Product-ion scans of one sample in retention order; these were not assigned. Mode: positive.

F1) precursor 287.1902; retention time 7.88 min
95.086 (8%) | 153.127 (5%) | 154.057 (97%) | 161.096 (7%) | 175.032 (12%) | 189.053 (9%) | 222.908 (5%) | 263.085 (16%) | 264.081 (5%) | 265.066 (6%) | 265.089 (10%) | 265.170 (6%) | 280.904 (5%) | 287.186 (100%)

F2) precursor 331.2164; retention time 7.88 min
145.053 (7%) | 167.066 (25%) | 171.029 (7%) | 197.074 (5%) | 198.080 (9%) | 219.050 (10%) | 251.076 (6%) | 291.102 (7%) | 307.105 (14%) | 309.200 (6%) | 311.298 (9%) | 312.310 (8%) | 315.288 (5%) | 331.216 (100%)

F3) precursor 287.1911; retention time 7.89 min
100.993 (10%) | 103.075 (12%) | 133.080 (13%) | 154.057 (100%) | 175.029 (16%) | 177.047 (11%) | 181.047 (15%) | 187.032 (15%) | 189.036 (14%) | 219.059 (14%) | 237.070 (10%) | 263.074 (18%) | 265.172 (16%) | 287.188 (89%)

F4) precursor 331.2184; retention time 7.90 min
95.018 (32%) | 99.061 (32%) | 123.044 (33%) | 159.115 (30%) | 167.065 (40%) | 189.079 (52%) | 198.087 (78%) | 212.894 (42%) | 219.055 (36%) | 261.064 (28%) | 263.081 (100%) | 301.260 (27%) | 308.103 (28%) | 311.300 (73%)

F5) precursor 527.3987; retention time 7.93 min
133.085 (5%) | 203.021 (3%) | 216.880 (3%) | 311.292 (6%) | 357.343 (3%) | 449.254 (4%) | 451.244 (3%) | 459.845 (3%) | 480.319 (3%) | 490.763 (4%) | 507.436 (3%) | 525.375 (51%) | 525.472 (4%) | 527.391 (100%)

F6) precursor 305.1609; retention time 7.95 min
185.012 (5%) | 263.889 (4%) | 268.110 (4%) | 280.906 (6%) | 297.938 (8%) | 303.236 (6%) | 303.298 (6%) | 305.160 (100%)

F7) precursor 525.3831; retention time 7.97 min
136.047 (2%) | 177.109 (2%) | 211.120 (2%) | 225.129 (2%) | 225.261 (2%) | 276.331 (2%) | 287.249 (2%) | 301.909 (2%) | 310.284 (3%) | 503.293 (2%) | 507.425 (3%) | 508.429 (2%) | 523.337 (2%) | 525.376 (100%)

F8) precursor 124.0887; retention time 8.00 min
123.091 (19%) | 124.038 (11%) | 124.087 (100%)

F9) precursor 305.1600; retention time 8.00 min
218.886 (7%) | 261.185 (5%) | 285.281 (16%) | 302.272 (3%) | 305.156 (100%)

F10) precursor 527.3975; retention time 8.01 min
91.080 (1%) | 131.109 (1%) | 177.113 (1%) | 178.109 (1%) | 195.120 (1%) | 240.917 (1%) | 283.191 (1%) | 309.087 (1%) | 374.426 (1%) | 507.497 (1%) | 524.334 (1%) | 525.374 (15%) | 525.465 (1%) | 527.391 (100%)

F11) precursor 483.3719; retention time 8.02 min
115.114 (2%) | 209.115 (1%) | 308.906 (1%) | 321.806 (2%) | 330.221 (1%) | 347.255 (1%) | 396.298 (1%) | 438.782 (1%) | 439.190 (1%) | 466.971 (1%) | 481.272 (1%) | 481.347 (18%) | 481.400 (2%) | 483.366 (100%)

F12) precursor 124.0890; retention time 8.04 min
123.090 (11%) | 124.087 (100%)

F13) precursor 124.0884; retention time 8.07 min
123.091 (19%) | 124.086 (100%) | 124.118 (7%)

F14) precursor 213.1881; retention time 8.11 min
127.112 (10%) | 173.012 (4%) | 173.105 (12%) | 187.116 (9%) | 196.944 (10%) | 213.185 (100%)

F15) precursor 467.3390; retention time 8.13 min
137.134 (2%) | 164.069 (3%) | 184.886 (2%) | 240.154 (4%) | 297.124 (2%) | 392.805 (1%) | 424.348 (3%) | 444.292 (3%) | 460.311 (2%) | 464.827 (2%) | 465.291 (13%) | 467.335 (100%)

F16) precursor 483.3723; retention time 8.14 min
193.132 (7%) | 205.074 (10%) | 226.212 (13%) | 227.198 (6%) | 233.179 (10%) | 265.174 (9%) | 322.112 (7%) | 332.281 (7%) | 474.249 (9%) | 480.303 (20%) | 480.774 (7%) | 481.297 (7%) | 481.352 (13%) | 483.366 (100%)

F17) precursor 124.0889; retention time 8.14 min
97.139 (9%) | 124.088 (100%)

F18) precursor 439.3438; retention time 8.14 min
295.230 (6%) | 397.234 (8%) | 400.817 (9%) | 403.196 (7%) | 437.256 (20%) | 437.322 (44%) | 439.338 (100%)

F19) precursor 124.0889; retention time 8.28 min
123.092 (18%) | 123.967 (4%) | 124.038 (13%) | 124.089 (100%)

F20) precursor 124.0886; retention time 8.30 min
123.071 (6%) | 123.091 (15%) | 124.037 (8%) | 124.088 (100%)

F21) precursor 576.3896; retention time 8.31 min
125.139 (33%) | 163.146 (21%) | 173.134 (25%) | 226.954 (21%) | 230.180 (21%) | 235.149 (21%) | 308.237 (23%) | 333.191 (26%) | 361.229 (26%) | 399.885 (25%) | 481.340 (23%) | 573.892 (24%) | 574.448 (54%) | 576.384 (100%)

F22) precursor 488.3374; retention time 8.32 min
175.109 (53%) | 188.108 (81%) | 219.200 (44%) | 232.127 (79%) | 233.115 (80%) | 244.123 (62%) | 254.289 (45%) | 283.179 (46%) | 330.866 (40%) | 347.195 (44%) | 377.208 (86%) | 378.213 (42%) | 477.361 (100%) | 482.259 (45%)

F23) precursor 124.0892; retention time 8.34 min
123.093 (5%) | 124.038 (12%) | 124.087 (100%)

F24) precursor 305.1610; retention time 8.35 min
303.114 (4%) | 305.157 (100%)

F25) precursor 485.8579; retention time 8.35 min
117.090 (43%) | 179.099 (36%) | 227.246 (37%) | 229.085 (55%) | 254.143 (100%) | 333.188 (37%) | 340.843 (38%) | 351.199 (37%) | 369.107 (55%) | 441.294 (37%) | 468.840 (33%) | 477.350 (74%) | 481.271 (74%) | 483.360 (79%)

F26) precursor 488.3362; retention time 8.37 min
97.102 (22%) | 123.107 (19%) | 233.115 (60%) | 244.887 (15%) | 249.074 (15%) | 253.284 (19%) | 327.200 (28%) | 361.185 (27%) | 370.023 (20%) | 417.253 (14%) | 420.342 (18%) | 473.324 (32%) | 477.836 (25%) | 488.334 (100%)

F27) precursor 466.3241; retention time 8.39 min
129.051 (41%) | 129.978 (27%) | 130.138 (30%) | 174.941 (30%) | 200.926 (26%) | 211.132 (26%) | 224.059 (23%) | 261.143 (29%) | 355.013 (26%) | 400.855 (33%) | 440.800 (20%) | 441.787 (31%) | 464.359 (20%) | 466.318 (100%)

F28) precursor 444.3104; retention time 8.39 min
164.900 (100%) | 187.146 (79%) | 253.292 (84%) | 305.173 (59%) | 360.335 (83%) | 397.256 (69%) | 400.846 (61%) | 412.299 (56%) | 425.370 (56%) | 442.357 (57%) | 442.768 (91%)

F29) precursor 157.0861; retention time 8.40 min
90.964 (17%) | 90.979 (11%) | 123.080 (17%) | 157.083 (100%)

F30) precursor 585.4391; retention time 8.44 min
164.100 (14%) | 228.093 (10%) | 373.204 (10%) | 390.860 (8%) | 445.312 (8%) | 479.243 (14%) | 479.383 (7%) | 485.391 (7%) | 502.777 (9%) | 542.385 (7%) | 579.324 (9%) | 582.399 (11%) | 583.280 (8%) | 583.421 (100%)

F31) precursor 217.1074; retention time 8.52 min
158.072 (9%) | 217.105 (100%)

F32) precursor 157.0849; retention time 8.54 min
95.065 (24%) | 95.085 (19%) | 112.076 (23%) | 157.082 (100%)

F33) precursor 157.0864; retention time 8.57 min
95.083 (14%) | 157.084 (100%)

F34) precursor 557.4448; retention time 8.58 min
80.951 (6%) | 177.116 (6%) | 195.116 (5%) | 226.218 (6%) | 319.161 (6%) | 322.854 (5%) | 399.284 (5%) | 435.214 (5%) | 444.874 (7%) | 467.865 (6%) | 520.755 (5%) | 555.424 (26%) | 555.487 (7%) | 557.439 (100%)

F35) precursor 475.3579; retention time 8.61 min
80.949 (12%) | 145.103 (3%) | 171.016 (13%) | 244.843 (7%) | 283.272 (6%) | 311.291 (44%) | 311.327 (10%) | 346.785 (9%) | 358.850 (5%) | 418.857 (8%) | 458.802 (6%) | 467.225 (7%) | 475.354 (100%)

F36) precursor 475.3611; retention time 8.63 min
123.114 (10%) | 145.088 (7%) | 157.081 (8%) | 175.111 (12%) | 268.962 (8%) | 303.891 (5%) | 311.287 (27%) | 312.299 (20%) | 332.110 (8%) | 344.816 (9%) | 472.382 (6%) | 472.786 (8%) | 473.404 (12%) | 475.357 (100%)

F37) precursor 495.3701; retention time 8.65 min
124.076 (21%) | 124.118 (17%) | 158.959 (12%) | 219.035 (17%) | 220.937 (12%) | 366.821 (14%) | 371.178 (14%) | 410.802 (15%) | 418.125 (19%) | 492.403 (35%) | 492.839 (13%) | 493.317 (12%) | 493.394 (33%) | 495.371 (100%)

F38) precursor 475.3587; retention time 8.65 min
139.049 (42%) | 195.096 (23%) | 226.210 (42%) | 228.195 (57%) | 239.055 (100%) | 297.899 (38%) | 358.974 (18%) | 404.983 (35%) | 442.996 (38%) | 472.809 (27%) | 473.271 (51%) | 473.458 (45%)

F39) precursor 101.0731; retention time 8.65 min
99.977 (9%) | 100.114 (5%) | 101.071 (100%) | 101.248 (10%) | 101.329 (12%)

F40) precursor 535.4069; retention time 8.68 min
121.109 (68%) | 157.082 (50%) | 191.003 (58%) | 261.179 (71%) | 363.304 (65%) | 400.833 (66%) | 418.826 (51%) | 428.276 (47%) | 449.242 (100%) | 476.809 (54%) | 497.395 (62%) | 513.302 (47%) | 526.464 (52%) | 533.403 (57%)

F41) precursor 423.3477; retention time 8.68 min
109.094 (12%) | 160.909 (14%) | 240.923 (29%) | 244.845 (9%) | 288.927 (10%) | 308.916 (21%) | 322.829 (8%) | 347.844 (9%) | 361.857 (9%) | 378.863 (8%) | 393.784 (8%) | 397.823 (12%) | 421.315 (7%) | 423.346 (100%)

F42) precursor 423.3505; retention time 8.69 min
215.048 (37%) | 245.149 (98%) | 278.904 (51%) | 280.908 (48%) | 302.820 (42%) | 309.060 (31%) | 310.842 (58%) | 337.169 (39%) | 342.846 (100%) | 360.794 (57%) | 360.853 (81%) | 360.894 (39%) | 407.359 (32%) | 421.207 (39%)

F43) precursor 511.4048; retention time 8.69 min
117.101 (5%) | 135.001 (5%) | 144.076 (4%) | 226.948 (5%) | 341.328 (3%) | 342.770 (4%) | 367.276 (7%) | 447.285 (5%) | 451.342 (5%) | 487.117 (5%) | 492.985 (4%) | 503.397 (6%) | 508.806 (4%) | 511.400 (100%)

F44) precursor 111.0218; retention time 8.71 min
98.009 (100%)

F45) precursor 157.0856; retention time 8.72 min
91.013 (3%) | 98.059 (22%) | 140.096 (18%) | 157.083 (100%)

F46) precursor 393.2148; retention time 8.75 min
184.888 (16%) | 345.220 (6%) | 391.287 (10%) | 391.314 (6%) | 393.210 (100%)

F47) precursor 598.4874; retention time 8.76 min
133.084 (4%) | 142.086 (5%) | 201.116 (3%) | 229.159 (3%) | 229.195 (5%) | 255.155 (3%) | 334.276 (9%) | 350.266 (16%) | 364.313 (3%) | 391.304 (4%) | 466.847 (3%) | 542.962 (3%) | 596.464 (3%) | 598.484 (100%)

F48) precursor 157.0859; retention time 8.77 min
90.976 (32%) | 114.095 (20%) | 115.974 (10%) | 141.090 (17%) | 157.086 (100%)

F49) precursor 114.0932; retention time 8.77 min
113.109 (24%) | 114.096 (100%)

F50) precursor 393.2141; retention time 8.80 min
81.081 (3%) | 90.973 (9%) | 147.125 (10%) | 226.079 (10%) | 226.953 (31%) | 227.066 (9%) | 298.349 (8%) | 322.855 (9%) | 346.785 (6%) | 366.903 (8%) | 391.307 (8%) | 393.210 (100%)

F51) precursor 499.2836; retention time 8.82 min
161.114 (74%) | 162.902 (56%) | 172.963 (58%) | 284.815 (48%) | 289.151 (59%) | 300.897 (46%) | 302.819 (59%) | 347.796 (59%) | 390.850 (47%) | 402.828 (64%) | 414.346 (31%) | 417.333 (20%) | 444.772 (39%) | 497.374 (100%)

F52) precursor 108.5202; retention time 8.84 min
108.090 (100%)

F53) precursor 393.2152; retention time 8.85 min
82.946 (97%) | 181.189 (65%) | 234.921 (59%) | 241.091 (33%) | 242.063 (100%) | 278.902 (62%)

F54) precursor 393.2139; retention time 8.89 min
101.041 (2%) | 108.071 (2%) | 156.040 (5%) | 226.953 (5%) | 228.117 (6%) | 246.057 (8%) | 393.215 (100%)

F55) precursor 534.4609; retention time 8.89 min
80.948 (7%) | 101.072 (10%) | 146.103 (7%) | 244.843 (7%) | 281.299 (23%) | 282.280 (100%) | 283.283 (15%) | 299.307 (16%) | 310.325 (6%) | 312.289 (15%) | 352.796 (6%) | 422.785 (5%) | 491.210 (5%) | 504.821 (6%)

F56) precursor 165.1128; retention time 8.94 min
124.089 (29%) | 146.191 (6%) | 165.110 (100%)

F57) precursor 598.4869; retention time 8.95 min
81.062 (11%) | 89.061 (8%) | 95.086 (8%) | 133.101 (9%) | 162.907 (10%) | 188.098 (14%) | 252.152 (9%) | 300.235 (9%) | 309.275 (9%) | 334.275 (10%) | 382.864 (9%) | 503.322 (9%) | 596.435 (9%) | 598.481 (100%)

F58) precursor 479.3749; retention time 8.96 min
90.979 (17%) | 95.087 (23%) | 121.102 (16%) | 226.949 (15%) | 253.040 (13%) | 262.865 (28%) | 308.910 (13%) | 320.833 (21%) | 322.866 (17%) | 403.838 (26%) | 421.243 (27%) | 432.175 (12%) | 459.254 (12%) | 479.376 (100%)

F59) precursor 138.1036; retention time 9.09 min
137.108 (24%) | 138.101 (100%)

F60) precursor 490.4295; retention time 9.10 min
142.083 (5%) | 178.100 (7%) | 218.926 (6%) | 233.908 (5%) | 241.910 (7%) | 242.211 (25%) | 243.223 (5%) | 262.900 (6%) | 335.287 (10%) | 382.834 (6%) | 444.882 (6%) | 487.327 (6%) | 487.379 (5%) | 490.422 (100%)

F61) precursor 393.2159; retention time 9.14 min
90.977 (28%) | 158.964 (25%) | 226.952 (100%) | 391.218 (14%)

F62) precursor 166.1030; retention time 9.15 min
97.069 (8%) | 124.087 (19%) | 166.100 (100%)

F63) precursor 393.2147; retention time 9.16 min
90.970 (16%) | 190.909 (8%) | 191.033 (15%) | 226.951 (23%) | 315.145 (11%) | 322.969 (13%) | 357.337 (17%) | 393.213 (100%)

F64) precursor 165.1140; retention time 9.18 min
124.089 (100%) | 125.067 (63%) | 125.088 (54%) | 126.098 (39%) | 127.148 (43%) | 147.088 (52%) | 148.090 (48%)

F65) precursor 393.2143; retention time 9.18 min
157.124 (14%) | 158.963 (6%) | 226.952 (8%) | 315.288 (9%) | 323.007 (16%) | 328.976 (9%) | 337.114 (11%) | 350.143 (8%) | 393.210 (100%)

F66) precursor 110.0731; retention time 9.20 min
99.515 (25%) | 110.072 (100%)

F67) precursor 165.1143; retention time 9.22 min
83.061 (72%) | 111.119 (21%) | 124.087 (27%) | 147.169 (34%) | 149.112 (100%)

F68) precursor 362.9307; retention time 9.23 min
95.084 (32%) | 158.960 (31%) | 226.951 (100%) | 227.955 (17%) | 250.885 (26%) | 278.895 (19%) | 300.888 (13%) | 323.097 (16%) | 360.202 (13%) | 361.271 (36%)

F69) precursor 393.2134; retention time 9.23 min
80.952 (12%) | 158.960 (32%) | 226.957 (32%) | 259.096 (6%) | 323.991 (10%) | 345.759 (6%) | 353.317 (5%) | 376.409 (8%) | 391.206 (9%) | 393.212 (100%)

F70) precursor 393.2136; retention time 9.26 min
108.990 (13%) | 157.000 (16%) | 158.966 (8%) | 226.213 (6%) | 226.959 (16%) | 254.133 (5%) | 258.952 (8%) | 324.942 (16%) | 393.216 (100%)

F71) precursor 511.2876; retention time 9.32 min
142.938 (100%) | 175.034 (11%) | 231.026 (13%) | 238.219 (13%) | 264.264 (18%) | 273.182 (17%) | 274.180 (11%) | 353.139 (12%) | 380.834 (10%) | 422.793 (13%) | 424.043 (10%) | 466.975 (10%) | 469.384 (11%) | 482.036 (15%)

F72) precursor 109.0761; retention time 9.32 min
109.076 (100%)

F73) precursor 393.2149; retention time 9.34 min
157.084 (9%) | 158.965 (9%) | 190.967 (9%) | 226.947 (10%) | 336.271 (8%) | 376.319 (11%) | 391.142 (7%) | 393.209 (100%)

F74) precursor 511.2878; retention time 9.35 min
142.938 (100%) | 160.951 (15%) | 509.397 (7%) | 511.285 (21%)

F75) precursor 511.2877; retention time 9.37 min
142.939 (100%) | 160.949 (13%) | 509.409 (5%) | 511.284 (22%)

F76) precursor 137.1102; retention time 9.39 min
124.100 (9%) | 137.106 (100%)

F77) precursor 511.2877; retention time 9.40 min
142.939 (100%) | 160.950 (16%) | 511.282 (22%)

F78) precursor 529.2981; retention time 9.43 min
142.938 (100%) | 158.928 (6%) | 160.950 (12%) | 243.140 (9%) | 244.144 (5%) | 309.277 (9%) | 328.037 (6%) | 378.828 (8%) | 464.776 (8%) | 511.282 (47%) | 512.287 (41%) | 513.752 (7%) | 527.259 (16%) | 529.291 (21%)

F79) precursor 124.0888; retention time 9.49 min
84.082 (4%) | 106.065 (1%) | 124.088 (100%)

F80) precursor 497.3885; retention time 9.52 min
472.282 (3%) | 492.765 (1%) | 494.209 (3%) | 494.575 (1%) | 495.086 (2%) | 497.384 (100%)

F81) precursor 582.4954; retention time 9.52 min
115.109 (5%) | 126.093 (4%) | 132.074 (5%) | 142.087 (7%) | 164.932 (5%) | 236.195 (4%) | 334.272 (17%) | 352.286 (4%) | 364.283 (8%) | 365.290 (4%) | 501.975 (3%) | 531.312 (4%) | 579.371 (4%) | 582.488 (100%)

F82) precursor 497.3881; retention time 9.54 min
300.193 (4%) | 311.969 (7%) | 477.300 (4%) | 494.491 (9%) | 497.381 (100%)

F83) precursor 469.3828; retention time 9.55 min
231.194 (8%) | 287.180 (7%) | 344.813 (8%) | 362.818 (7%) | 383.985 (6%) | 387.241 (9%) | 397.375 (5%) | 427.255 (8%) | 451.463 (14%) | 466.918 (9%) | 467.423 (6%) | 469.379 (100%)

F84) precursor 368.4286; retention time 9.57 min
175.006 (5%) | 189.163 (2%) | 256.903 (3%) | 322.204 (7%) | 351.079 (5%) | 366.303 (4%) | 366.398 (3%) | 368.426 (100%)

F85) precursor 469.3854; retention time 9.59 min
150.136 (9%) | 198.148 (9%) | 217.108 (6%) | 233.178 (6%) | 237.254 (2%) | 284.808 (5%) | 297.921 (6%) | 345.819 (3%) | 380.835 (5%) | 383.355 (5%) | 420.789 (8%) | 422.827 (6%) | 467.251 (6%) | 469.379 (100%)

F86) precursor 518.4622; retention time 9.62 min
95.086 (7%) | 107.977 (7%) | 184.205 (6%) | 210.147 (6%) | 218.935 (7%) | 270.248 (17%) | 270.278 (8%) | 271.256 (10%) | 300.253 (7%) | 305.225 (7%) | 315.181 (7%) | 334.274 (8%) | 335.275 (11%) | 518.455 (100%)

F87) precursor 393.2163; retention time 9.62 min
90.977 (31%) | 91.031 (25%) | 101.124 (12%) | 107.969 (36%) | 158.968 (44%) | 226.003 (35%) | 226.954 (100%) | 324.047 (53%) | 334.189 (30%)

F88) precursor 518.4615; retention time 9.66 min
107.087 (82%) | 165.097 (91%) | 199.168 (80%) | 201.068 (72%) | 216.096 (55%) | 227.196 (56%) | 271.236 (87%) | 298.107 (53%) | 322.865 (75%) | 385.029 (67%) | 428.819 (63%) | 516.275 (100%) | 516.334 (55%) | 516.903 (88%)

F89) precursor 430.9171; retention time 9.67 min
158.965 (33%) | 221.143 (14%) | 226.951 (100%) | 227.016 (15%) | 294.931 (19%) | 300.887 (25%) | 303.235 (14%) | 314.988 (17%) | 322.872 (22%) | 368.896 (29%) | 410.882 (16%) | 415.272 (16%) | 429.239 (16%) | 429.328 (23%)

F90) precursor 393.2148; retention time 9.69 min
82.952 (8%) | 90.979 (75%) | 158.963 (69%) | 215.082 (36%) | 226.949 (100%) | 299.068 (38%) | 327.229 (43%) | 390.960 (32%) | 391.201 (27%)

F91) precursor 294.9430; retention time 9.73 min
90.982 (17%) | 158.970 (23%) | 209.122 (9%) | 226.918 (4%) | 226.956 (100%) | 239.867 (11%) | 254.162 (11%)

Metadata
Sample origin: Homo sapiens
Acquired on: maXis
Study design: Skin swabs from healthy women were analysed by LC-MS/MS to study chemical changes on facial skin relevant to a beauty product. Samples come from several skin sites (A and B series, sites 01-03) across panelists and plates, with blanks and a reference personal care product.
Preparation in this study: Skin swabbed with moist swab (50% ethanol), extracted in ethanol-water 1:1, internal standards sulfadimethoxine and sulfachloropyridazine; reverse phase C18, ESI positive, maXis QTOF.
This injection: method: C18 reverse phase, ESI positive, maXis; extract: ethanol-water 1:1; clinical group: healthy; material: facial skin swab
Data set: Shiseido skin samples
